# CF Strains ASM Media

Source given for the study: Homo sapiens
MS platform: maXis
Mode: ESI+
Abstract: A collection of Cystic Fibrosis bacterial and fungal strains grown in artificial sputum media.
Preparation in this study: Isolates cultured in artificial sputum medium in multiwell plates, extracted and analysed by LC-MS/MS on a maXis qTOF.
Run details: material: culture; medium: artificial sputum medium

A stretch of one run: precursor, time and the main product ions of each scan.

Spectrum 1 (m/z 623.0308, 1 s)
(623.0298, 100),(540.0052, 84),(477.9885, 39),(558.0161, 36),(455.9883, 29),(415.9756, 23),(413.9753, 18),(393.9695, 17),(475.9923, 17),(541.0087, 14),(395.9622, 13),(331.9541, 12),(267.9396, 12),(351.9592, 12)

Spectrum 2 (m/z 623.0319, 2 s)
(623.0328, 100),(540.0067, 88),(393.9692, 35),(477.9883, 33),(558.0175, 32),(415.9716, 25),(455.9880, 24),(331.9533, 20),(475.9933, 20),(413.9784, 15),(125.9908, 15),(289.9427, 14),(351.9584, 12),(186.9617, 11)

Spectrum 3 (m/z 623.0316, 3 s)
(623.0322, 100),(540.0051, 83),(477.9897, 30),(558.0177, 26),(393.9681, 25),(475.9927, 23),(415.9720, 19),(541.0114, 17),(413.9741, 16),(455.9877, 13),(457.9846, 9),(416.9592, 9),(351.9560, 9),(331.9541, 8)

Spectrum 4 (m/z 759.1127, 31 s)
(622.0298, 100),(121.0645, 33),(138.0919, 25),(623.0298, 9),(339.1125, 6),(331.9539, 6),(248.9750, 5),(601.0328, 5),(122.0697, 5),(139.0955, 4),(175.1193, 4),(624.0264, 4)

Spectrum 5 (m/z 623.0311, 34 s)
(623.0322, 100),(540.0059, 81),(558.0150, 43),(477.9896, 28),(541.0089, 20),(393.9705, 19),(475.9936, 18),(415.9750, 17),(413.9729, 11),(351.9553, 11),(371.9747, 11),(455.9890, 10),(125.9912, 10),(602.0195, 9)

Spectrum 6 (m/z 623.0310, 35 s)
(623.0321, 100),(540.0042, 84),(477.9911, 47),(558.0154, 32),(475.9921, 27),(413.9744, 19),(415.9712, 15),(267.9373, 15),(329.9620, 14),(393.9684, 13),(455.9832, 13),(269.9401, 13),(559.0179, 11),(289.9435, 11)

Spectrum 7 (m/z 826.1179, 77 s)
(622.0290, 100),(205.0970, 72),(188.0724, 41),(623.0269, 25),(206.0970, 10),(228.1300, 10),(622.1180, 9),(413.0903, 9),(654.5278, 9),(152.0596, 8),(146.0577, 8),(486.9902, 7),(742.2811, 7),(189.0696, 7)

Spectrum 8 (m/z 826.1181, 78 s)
(622.0289, 100),(188.0704, 35),(205.0989, 33),(189.0766, 24),(623.0375, 15),(159.0984, 10),(178.7832, 10),(635.1199, 10),(510.9309, 9),(572.0488, 9),(622.1171, 9),(540.8134, 8),(206.0992, 8),(188.1170, 8)

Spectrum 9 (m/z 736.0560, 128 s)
(644.0106, 100),(115.0356, 17),(622.0129, 17),(645.0090, 17),(530.0822, 16),(451.9160, 16),(129.0517, 14),(543.9843, 14),(513.8157, 13),(442.9431, 12),(603.9023, 12),(249.0650, 12),(602.0182, 12),(553.9095, 12)

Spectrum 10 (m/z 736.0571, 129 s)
(644.0095, 100),(645.0236, 29),(646.0220, 20),(115.0387, 17),(116.0408, 15),(604.4640, 14),(436.8018, 11),(443.0475, 10),(612.0531, 10),(437.0719, 10),(622.0252, 8),(406.8478, 8),(545.0838, 8),(734.0419, 8)

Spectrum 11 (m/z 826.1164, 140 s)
(622.0267, 100),(205.0974, 25),(188.0722, 20),(227.0723, 15),(157.0838, 11),(623.0246, 9),(204.0353, 8),(436.1747, 8),(638.7266, 8),(474.9928, 8),(811.9722, 7),(731.8406, 7),(189.0710, 7),(644.7039, 7)

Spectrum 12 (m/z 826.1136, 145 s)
(622.0287, 100),(188.0695, 49),(205.0960, 16),(735.5240, 14),(624.0253, 13),(622.1219, 12),(536.1453, 12),(571.9871, 11),(189.0685, 11),(421.9901, 11),(622.3848, 10),(382.8817, 10),(693.9538, 10),(156.8125, 10)

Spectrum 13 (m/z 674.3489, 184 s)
(244.1279, 100),(504.2445, 25),(245.1315, 16),(407.1938, 16),(268.1626, 11),(147.0780, 11),(243.1135, 10),(465.2095, 9),(143.0873, 9),(121.8652, 9),(189.0862, 9),(501.2316, 9),(326.1740, 9),(654.2892, 9)

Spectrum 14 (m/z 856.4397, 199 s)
(643.3292, 100),(644.3328, 44),(856.4337, 29),(397.2061, 22),(644.0095, 22),(496.2806, 19),(709.3849, 17),(710.2683, 15),(284.1271, 15),(710.3772, 14),(743.4158, 13),(233.1413, 13),(214.1613, 13),(814.7617, 13)

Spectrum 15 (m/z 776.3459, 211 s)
(203.1026, 100),(411.1869, 64),(340.1535, 45),(136.0745, 43),(366.1655, 29),(574.2474, 29),(383.1953, 28),(644.0120, 27),(575.2462, 24),(590.3014, 23),(379.1990, 22),(625.2938, 21),(462.2000, 21),(656.7062, 20)

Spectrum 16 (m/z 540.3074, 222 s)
(215.1389, 100),(200.1376, 52),(308.1944, 42),(316.1946, 25),(347.6846, 20),(216.1445, 15),(229.1370, 14),(537.3069, 14),(228.1343, 13),(104.0541, 13),(409.2488, 12),(242.1195, 12),(285.0288, 11),(442.4832, 11)

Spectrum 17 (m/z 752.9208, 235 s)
(653.3633, 100),(654.3613, 40),(625.3679, 38),(453.2484, 35),(215.1398, 31),(636.3364, 29),(316.1841, 27),(638.3499, 27),(522.2576, 23),(546.3052, 20),(216.1395, 19),(230.1132, 19),(545.2892, 19),(733.3690, 19)

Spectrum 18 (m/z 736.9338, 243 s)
(644.0107, 100),(213.1221, 54),(645.0045, 22),(214.1278, 17),(115.0403, 11),(696.7893, 10),(300.1447, 9),(644.2397, 9),(278.1902, 8),(585.2364, 8),(201.1340, 7),(517.1638, 7),(428.9150, 7),(561.0574, 7)

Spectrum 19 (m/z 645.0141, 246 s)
(643.0640, 100),(246.1256, 97),(645.0111, 93),(126.0522, 91),(272.1819, 91),(116.0721, 87),(643.3463, 83),(173.1246, 74),(470.8252, 71),(330.9947, 70),(363.2023, 69),(325.2048, 68),(286.2276, 67),(486.7398, 67)

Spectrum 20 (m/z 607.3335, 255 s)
(230.1134, 100),(213.1618, 41),(594.3221, 32),(231.1159, 27),(365.2123, 25),(528.2801, 24),(237.8634, 19),(397.1794, 18),(133.0842, 17),(143.0824, 17),(486.2997, 16),(472.7166, 15),(133.0635, 15),(478.2997, 15)

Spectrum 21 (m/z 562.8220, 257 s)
(344.1812, 100),(227.1011, 86),(171.1477, 62),(199.1067, 50),(199.1437, 35),(455.2646, 35),(118.0882, 34),(229.1167, 23),(326.1699, 21),(555.3246, 18),(342.1835, 18),(346.1843, 16),(247.1322, 15),(486.2693, 14)

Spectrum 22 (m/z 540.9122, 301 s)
(354.9453, 100),(540.9120, 61),(352.9462, 41),(538.9107, 37),(379.0298, 23),(453.1855, 17),(524.4992, 16),(355.9513, 16),(381.0326, 15),(155.0078, 14),(241.0841, 14),(352.9902, 14),(338.3259, 13),(120.0854, 13)

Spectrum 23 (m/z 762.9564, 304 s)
(670.9054, 100),(614.8784, 76),(672.9036, 65),(616.8715, 56),(668.9106, 45),(596.8734, 42),(671.9167, 42),(617.8857, 33),(612.8852, 32),(615.8835, 22),(578.8593, 22),(428.2321, 21),(688.9221, 21),(669.0098, 21)

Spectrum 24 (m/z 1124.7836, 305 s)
(584.8782, 100),(582.8829, 43),(586.8782, 25),(585.8765, 24),(564.8895, 21),(583.8800, 19),(905.3467, 18),(582.9786, 16),(563.8949, 16),(201.0479, 15),(580.8724, 14),(589.0370, 13),(540.9043, 13),(1057.2665, 13)

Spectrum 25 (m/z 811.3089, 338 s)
(425.1359, 100),(426.1408, 29),(427.1363, 15),(409.1597, 8),(425.2036, 5),(344.0984, 4),(428.1335, 3),(632.6675, 3),(424.4396, 3),(455.2859, 3),(720.9758, 3),(429.2487, 3),(425.2590, 3),(145.0150, 3)

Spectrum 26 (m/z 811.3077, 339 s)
(425.1353, 100),(426.1376, 24),(427.1350, 14),(409.1559, 9),(748.9769, 5),(795.6519, 5),(410.1628, 4),(203.0089, 4),(279.1263, 4),(178.9455, 4),(755.9128, 4),(395.0822, 4),(313.1597, 4),(409.2253, 4)

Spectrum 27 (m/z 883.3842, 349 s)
(453.1878, 100),(454.1943, 40),(136.0380, 15),(199.1161, 13),(251.0999, 12),(298.8477, 12),(770.1168, 12),(297.1217, 12),(261.0753, 11),(507.1185, 11),(123.1169, 11),(812.9865, 11),(688.6171, 10),(455.2348, 10)

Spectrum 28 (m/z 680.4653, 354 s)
(680.4658, 100),(622.0295, 27),(186.0860, 25),(467.9879, 25),(377.1545, 23),(404.1501, 23),(439.1777, 23),(570.9941, 22),(579.3800, 22),(318.8559, 21),(171.0570, 21),(257.1048, 21),(587.0176, 20),(380.4624, 20)

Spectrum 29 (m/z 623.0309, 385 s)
(623.0334, 100),(540.0046, 75),(477.9924, 33),(393.9665, 32),(455.9902, 24),(558.0160, 23),(541.0078, 21),(475.9931, 19),(413.9784, 13),(415.9727, 10),(351.9546, 10),(168.0009, 9),(333.9546, 8),(331.9490, 8)

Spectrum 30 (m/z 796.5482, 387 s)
(796.5500, 100),(175.1365, 40),(519.4849, 40),(794.6077, 40),(197.1350, 38),(451.1939, 34),(537.4985, 34),(523.2289, 33),(404.0095, 33),(460.2059, 32),(204.0834, 31),(539.1265, 31),(173.0801, 31),(291.2198, 31)

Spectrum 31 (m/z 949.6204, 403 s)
(496.3376, 100),(497.3381, 29),(518.3190, 19),(184.0714, 16),(498.3432, 15),(104.1064, 8),(460.2579, 7),(235.1246, 7),(456.2366, 7),(237.1253, 6),(454.2856, 6),(225.8003, 6),(839.0035, 6),(621.9783, 6)

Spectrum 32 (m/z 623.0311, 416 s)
(540.0060, 100),(623.0318, 94),(558.0145, 62),(477.9885, 44),(341.3073, 39),(283.0171, 27),(475.9961, 22),(393.9724, 21),(415.9709, 20),(455.9891, 18),(413.9784, 16),(541.0120, 16),(291.9320, 15),(247.9349, 14)

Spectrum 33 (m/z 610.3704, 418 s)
(184.0738, 100),(481.2698, 15),(373.1580, 14),(475.2143, 14),(87.0419, 13),(256.1590, 13),(457.2054, 13),(236.9663, 12),(515.1495, 12),(581.3243, 12),(155.0081, 12),(408.1443, 12),(104.1089, 11),(452.2670, 11)

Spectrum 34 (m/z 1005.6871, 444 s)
(524.3713, 100),(525.3710, 39),(526.3732, 27),(526.2893, 19),(546.3545, 17),(547.3624, 16),(184.0717, 13),(487.2765, 11),(104.1073, 9),(151.0147, 9),(524.7043, 8),(543.2104, 8),(491.1577, 8),(527.3897, 8)

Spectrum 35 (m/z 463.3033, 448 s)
(463.3044, 100),(111.0443, 19),(341.2063, 18),(221.1114, 16),(336.3620, 16),(164.9304, 16),(237.1652, 16),(215.1079, 15),(337.1558, 15),(243.0204, 14),(246.9688, 14),(197.0181, 13),(159.1160, 13),(184.0739, 12)

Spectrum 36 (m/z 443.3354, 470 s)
(443.3340, 100),(283.2616, 20),(340.3199, 19),(341.3262, 11),(188.0707, 10),(380.3305, 9),(139.1087, 9),(121.0984, 8),(102.0885, 8),(255.9681, 8),(423.2202, 8),(94.8814, 8),(161.0778, 8),(424.9600, 7)

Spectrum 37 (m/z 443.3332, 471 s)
(443.3339, 100),(283.2598, 41),(340.3222, 19),(441.4093, 17),(379.2069, 14),(178.1777, 14),(341.3229, 12),(85.0669, 11),(166.1553, 11),(171.0205, 11),(257.0791, 11),(301.3030, 11),(163.1151, 10),(222.1263, 10)

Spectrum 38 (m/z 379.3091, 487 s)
(379.3114, 100),(196.0956, 11),(181.0817, 10),(135.0822, 10),(182.0858, 10),(216.1061, 9),(238.1641, 9),(254.2821, 9),(294.7862, 9),(161.0198, 8),(266.2820, 8),(98.0638, 8),(233.1930, 8),(347.2917, 8)

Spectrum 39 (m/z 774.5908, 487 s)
(184.0726, 100),(328.3189, 11),(264.3134, 11),(117.0552, 10),(243.0389, 10),(282.2733, 10),(391.8173, 10),(438.1866, 10),(117.0982, 10),(694.0030, 10),(599.3094, 9),(265.2545, 9),(395.3389, 9),(124.9987, 9)

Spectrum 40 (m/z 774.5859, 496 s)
(184.0726, 100),(264.2678, 21),(520.2595, 20),(770.5687, 17),(758.5595, 16),(107.0913, 14),(631.5473, 14),(574.5585, 13),(119.8375, 12),(236.2389, 12),(441.3012, 12),(675.4380, 12),(155.1419, 11),(579.0172, 11)

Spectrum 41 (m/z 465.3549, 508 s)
(465.3528, 100),(368.3492, 43),(311.2983, 25),(195.1254, 16),(312.2983, 15),(97.0957, 15),(447.2965, 14),(353.2362, 14),(165.1653, 13),(429.3766, 13),(115.8689, 12),(355.7819, 12),(122.0299, 12),(350.2654, 12)

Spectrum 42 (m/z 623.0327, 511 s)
(623.0298, 100),(540.0082, 61),(477.9912, 42),(558.0220, 20),(184.0737, 20),(455.9858, 19),(393.9744, 15),(289.9470, 13),(478.9843, 11),(495.9984, 10),(264.2682, 9),(540.0825, 9),(248.9157, 9),(413.9743, 9)

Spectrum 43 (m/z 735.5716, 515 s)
(379.2821, 100),(184.0736, 89),(380.2852, 23),(591.5375, 18),(381.2870, 10),(164.0093, 9),(597.4815, 7),(185.0732, 6),(120.9681, 5),(592.5408, 5),(695.4619, 5),(561.4866, 4),(441.2381, 4),(735.5804, 4)

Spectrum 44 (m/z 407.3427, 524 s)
(407.3418, 100),(182.0833, 12),(261.9112, 8),(346.2479, 8),(197.1018, 8),(183.0827, 8),(209.0836, 8),(347.2991, 7),(405.1097, 7),(195.0917, 7),(185.0725, 6),(306.2436, 6),(109.0730, 6),(389.3580, 6)

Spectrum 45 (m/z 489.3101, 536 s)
(489.3119, 100),(370.3251, 12),(142.9825, 9),(267.0252, 8),(82.0686, 8),(243.9692, 8),(330.2719, 7),(211.1031, 7),(96.0836, 6),(410.3634, 6),(443.7127, 6),(234.7313, 6),(323.0898, 6),(189.0695, 6)

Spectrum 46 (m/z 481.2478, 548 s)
(481.2466, 100),(425.1835, 16),(268.3019, 12),(418.3673, 12),(103.0507, 10),(228.2323, 10),(479.2218, 9),(309.1409, 9),(349.1408, 9),(309.1794, 9),(215.0436, 9),(235.0970, 9),(198.0768, 8),(276.0822, 8)

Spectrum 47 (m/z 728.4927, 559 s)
(184.0746, 100),(591.5331, 64),(589.5162, 46),(728.4959, 43),(590.5163, 38),(186.1260, 30),(233.1709, 25),(318.2423, 23),(587.4629, 19),(590.5758, 19),(575.4951, 18),(686.4471, 18),(273.6965, 16),(168.0623, 15)

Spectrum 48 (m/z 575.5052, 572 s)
(537.3054, 100),(116.0167, 23),(403.1982, 23),(259.0914, 18),(459.2584, 16),(297.2764, 15),(538.3143, 14),(543.2761, 14),(146.8209, 13),(573.3660, 13),(146.0031, 13),(242.9865, 13),(301.0516, 13),(112.0284, 12)

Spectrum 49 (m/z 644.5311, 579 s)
(644.5369, 100),(264.2700, 73),(425.3988, 52),(133.0851, 32),(459.7423, 32),(97.1016, 31),(601.3604, 29),(642.4841, 29),(96.0899, 28),(247.2470, 28),(217.1918, 27),(251.2010, 27),(641.5789, 26),(243.2778, 26)

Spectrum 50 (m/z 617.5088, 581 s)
(615.5768, 100),(540.0071, 97),(393.9749, 46),(558.0298, 44),(617.5139, 41),(477.9967, 38),(354.9388, 35),(457.9751, 35),(495.4497, 31),(146.9822, 27),(558.1190, 27),(387.2820, 27),(329.2365, 26),(615.4421, 26)

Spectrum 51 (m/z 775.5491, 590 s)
(184.0730, 100),(756.5548, 39),(186.1227, 35),(117.0931, 34),(175.1312, 33),(757.5523, 27),(233.1709, 27),(215.1420, 25),(633.5796, 24),(200.1218, 22),(540.3977, 21),(291.2124, 19),(759.5563, 19),(676.6395, 18)

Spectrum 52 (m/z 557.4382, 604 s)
(557.4352, 100),(376.3675, 14),(281.0526, 11),(228.2414, 11),(349.3362, 11),(87.0438, 11),(265.2775, 10),(444.9748, 10),(109.1001, 10),(83.1021, 10),(283.2596, 10),(264.2726, 10),(541.4520, 10),(121.1006, 9)

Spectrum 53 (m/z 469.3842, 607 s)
(469.3850, 100),(383.2591, 20),(313.3110, 20),(111.1191, 19),(88.0779, 16),(125.1368, 15),(186.0534, 15),(109.0979, 14),(121.0699, 14),(311.3154, 14),(125.0012, 13),(152.1431, 13),(121.0984, 12),(224.1339, 12)

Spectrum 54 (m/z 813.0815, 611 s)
(184.0736, 100),(796.6684, 71),(117.0916, 69),(634.6117, 59),(175.1338, 45),(616.5972, 44),(215.1452, 42),(186.1239, 39),(244.1622, 33),(233.1750, 32),(291.2184, 30),(370.3677, 24),(809.5872, 22),(676.6221, 17)

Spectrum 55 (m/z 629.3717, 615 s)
(629.3698, 100),(376.3670, 15),(264.2713, 14),(261.1877, 13),(79.0765, 12),(136.0797, 12),(627.3435, 12),(405.3655, 12),(588.5255, 11),(205.1242, 11),(571.4639, 11),(119.0833, 10),(351.2368, 10),(547.3927, 10)

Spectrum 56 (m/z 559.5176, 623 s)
(559.5120, 100),(363.1684, 41),(364.1724, 29),(429.2513, 28),(307.1085, 28),(515.3224, 19),(419.2271, 19),(97.1055, 17),(148.1113, 16),(164.0660, 16),(303.1726, 14),(327.6943, 14),(170.9997, 13),(123.0817, 13)

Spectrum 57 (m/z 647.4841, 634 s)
(647.4825, 100),(264.2690, 93),(262.2524, 84),(644.6095, 36),(282.2769, 31),(265.2706, 28),(645.5449, 23),(645.4655, 23),(94.0736, 20),(156.0440, 20),(504.2797, 20),(125.0988, 19),(144.0350, 19),(296.2860, 19)

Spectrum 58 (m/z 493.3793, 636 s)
(405.3298, 100),(451.3300, 55),(433.3195, 37),(406.3280, 29),(434.3186, 28),(318.7898, 21),(490.4529, 17),(407.3369, 16),(190.8696, 16),(375.1990, 15),(309.0968, 14),(358.1626, 14),(156.0739, 14),(164.1066, 14)

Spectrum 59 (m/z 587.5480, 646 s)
(587.5418, 100),(186.1264, 15),(332.2473, 14),(585.4776, 13),(170.1091, 13),(109.0999, 13),(233.1649, 13),(433.3726, 12),(304.1978, 12),(457.3918, 12),(400.4099, 11),(529.4503, 11),(258.1446, 11),(348.3109, 11)

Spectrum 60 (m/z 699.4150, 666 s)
(184.0733, 100),(699.4074, 47),(264.2716, 22),(605.5519, 19),(282.1766, 19),(575.4965, 18),(117.0939, 17),(151.1501, 16),(175.1421, 16),(511.4750, 16),(677.3085, 16),(191.1226, 16),(264.3005, 16),(435.0341, 16)
